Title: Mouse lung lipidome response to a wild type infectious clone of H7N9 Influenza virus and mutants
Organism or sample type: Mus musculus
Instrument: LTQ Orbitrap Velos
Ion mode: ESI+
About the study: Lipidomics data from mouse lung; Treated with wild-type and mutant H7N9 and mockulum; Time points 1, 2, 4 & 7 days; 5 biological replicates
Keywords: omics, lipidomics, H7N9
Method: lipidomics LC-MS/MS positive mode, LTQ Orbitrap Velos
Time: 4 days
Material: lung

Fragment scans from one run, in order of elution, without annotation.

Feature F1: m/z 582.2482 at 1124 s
# mz,Int.
433.1516,100
377.0895,66
321.0271,18
244.9962,8

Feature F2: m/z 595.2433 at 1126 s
# mz,Int.
578.4589,17
577.4556,100
576.6993,17
567.5948,8
559.4473,7
550.4316,19
549.4448,13
537.3960,19
536.4186,7
535.2987,23
532.5330,10
519.2354,12
505.6038,8
501.4903,8
497.4667,21
496.3933,11
489.3152,10
488.0709,7
483.3118,7
480.9368,10
454.4185,44
448.3208,8
427.2738,7
367.3733,8
365.3450,23
364.3665,8
211.1565,7
184.0739,55

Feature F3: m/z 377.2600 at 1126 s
# mz,Int.
377.2645,100
321.0271,31
241.0615,2
175.0149,2
165.0302,3
147.0196,11

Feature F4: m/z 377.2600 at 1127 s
# mz,Int.
377.2617,19
359.2808,18
322.0449,9
321.0207,100
195.0952,9
147.0895,4

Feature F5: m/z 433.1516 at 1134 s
# mz,Int.
416.3942,15
415.2700,15
378.0282,8
377.0471,100
322.8791,21
320.8783,34
318.8089,6
244.9364,12
171.1151,7
127.1089,4

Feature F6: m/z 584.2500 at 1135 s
# mz,Int.
435.1577,11
434.1547,5
433.1515,100
379.0952,5
377.0896,61
321.0269,15
244.9961,6
133.0852,5

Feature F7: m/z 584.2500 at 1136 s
# mz,Int.
567.4939,10
539.1868,21
435.1538,11
434.1794,8
433.1489,100

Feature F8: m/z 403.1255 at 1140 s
# mz,Int.
343.1922,6
284.2650,29
283.2617,100

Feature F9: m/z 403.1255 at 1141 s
# mz,Int.
386.3053,6
385.3571,20
384.3335,6
367.0913,10
358.3505,8
343.1885,24
329.2182,12
284.2349,29
283.2526,100
202.2161,7

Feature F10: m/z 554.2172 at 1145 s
# mz,Int.
545.1675,5
537.3246,100
536.3547,45
535.4507,13
524.3028,7
518.2317,6
511.3411,9
509.5674,62
508.9149,15
507.1956,4
496.4467,12
495.2476,9
494.3114,6
492.5349,4
491.3812,55
473.3896,11
455.3714,5
454.4247,5
451.2583,5
437.3966,7
433.3088,11
431.3664,6
413.3275,14
341.2456,6
327.2729,6
284.2735,4
195.0797,5
184.0066,5

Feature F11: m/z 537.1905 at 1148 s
# mz,Int.
520.1686,94
519.5175,20
518.4935,6
504.1354,33
481.1243,43
433.1729,60
377.0639,100
365.3745,12
364.2603,7
281.9998,14
281.0422,9

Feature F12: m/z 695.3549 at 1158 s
# mz,Int.
610.3201,18
185.0757,13
184.0722,100
124.9997,5

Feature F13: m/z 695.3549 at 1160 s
# mz,Int.
678.3570,17
677.5259,90
676.5786,29
663.5539,49
662.5256,38
659.3824,12
650.5966,12
649.6124,10
645.5228,20
637.5281,21
636.6580,27
635.3857,22
632.5959,13
631.6329,10
621.5912,12
613.8544,13
610.5250,60
598.5048,9
597.5682,27
571.4752,14
565.4484,18
554.5101,14
552.7477,11
551.5417,10
510.4759,59
407.1031,8
350.3936,8
183.9834,100

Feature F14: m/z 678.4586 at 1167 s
# mz,Int.
469.1031,4
342.4037,5
226.8088,4
190.0544,4
185.0966,10
184.0721,100
100.1117,8

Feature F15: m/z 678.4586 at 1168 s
# mz,Int.
661.5656,15
660.3856,12
634.5797,6
620.4438,100
537.4837,6
493.4711,6
184.0992,7

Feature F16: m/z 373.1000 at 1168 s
# mz,Int.
357.0645,7
287.0053,9
284.2652,26
283.2618,100

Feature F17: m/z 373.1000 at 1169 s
# mz,Int.
357.1398,100
328.3192,6
284.2642,19
283.2839,72

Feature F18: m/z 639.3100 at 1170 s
# mz,Int.
639.3060,14
583.2458,100
582.2425,24
527.1833,34
526.1825,15
395.0888,8
394.0872,8
393.0846,5
338.0254,4
184.0723,5

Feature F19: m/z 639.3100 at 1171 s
# mz,Int.
584.0644,4
583.2537,73
582.3679,100
581.4382,13

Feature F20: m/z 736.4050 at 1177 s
# mz,Int.
719.4058,16
718.4819,28
717.6754,6
704.3158,7
686.4504,5
676.2729,9
673.4927,5
638.2855,9
637.3557,44
595.5138,15
577.4661,4
551.5341,47
184.9623,18
184.0109,100

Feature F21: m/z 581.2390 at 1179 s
# mz,Int.
581.2411,91
526.1830,22
525.1788,100
470.1199,6
469.1165,33
394.0892,8
393.0857,67
338.0268,4
337.0233,55
295.1089,5
239.0463,11
147.1166,11

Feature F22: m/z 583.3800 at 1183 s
# mz,Int.
527.1832,100
526.1807,21
471.1210,33
470.1186,15
395.0899,40
394.0880,37
393.0846,16
339.0271,36
338.0256,38
337.0222,30
240.0487,7
239.0456,7
219.1732,39
148.1194,8
147.1161,12

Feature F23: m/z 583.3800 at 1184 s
# mz,Int.
527.9114,5
527.1848,100
526.2626,35
219.1343,38

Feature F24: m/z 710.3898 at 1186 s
# mz,Int.
693.4706,18
692.4663,67
678.4875,16
675.6281,9
665.5336,16
663.5400,9
656.4819,11
650.2465,21
647.5800,9
646.6174,12
638.4633,11
637.4467,100
636.4780,14
617.4331,6
612.6591,22
569.5509,28
561.5366,7
556.2816,10
525.4679,20
524.6033,11
496.3187,11
472.3207,11
468.3959,8
466.4043,18
454.3379,8
442.1932,8
311.3811,7
184.1362,7

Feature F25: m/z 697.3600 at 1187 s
# mz,Int.
679.5295,11
659.4045,5
638.4500,13
637.3492,100
599.5594,9
512.4946,10

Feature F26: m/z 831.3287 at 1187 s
# mz,Int.
749.1633,6
716.3768,7
698.4315,8
491.5235,8
469.0870,9
356.0804,7
331.2221,7
314.0350,7
207.9961,7
195.0347,100
184.0722,84
166.8313,7
125.0000,10
116.9675,83
115.0154,8
112.8423,6

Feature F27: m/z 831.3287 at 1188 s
# mz,Int.
813.5963,14
812.5465,8
771.3104,5
743.5122,7
659.3883,5
646.6312,10
645.6113,14
194.9664,100

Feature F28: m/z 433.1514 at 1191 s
# mz,Int.
415.2555,5
377.0848,82
335.1435,100
322.8936,6
320.9486,28
279.0561,23
271.1149,14
245.0264,5
222.9849,4
215.0923,8

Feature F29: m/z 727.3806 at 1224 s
# mz,Int.
669.3271,100
613.2643,68
557.2031,19
369.1808,35
313.1203,7
219.1718,5
184.0723,27

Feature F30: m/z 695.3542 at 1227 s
# mz,Int.
686.2646,17
678.3134,49
677.5998,100
676.7056,22
659.3000,31
651.5143,13
650.5226,23
649.6571,21
637.3069,15
636.2957,16
635.3804,30
614.5662,14
613.4847,13
608.4449,23
597.5590,24
596.6361,13
594.5726,20
593.8825,20
580.9777,14
577.6415,14
571.5468,32
554.1330,15
510.4802,57
416.2279,13
410.1232,12
291.2155,12
194.9754,12
184.1085,18
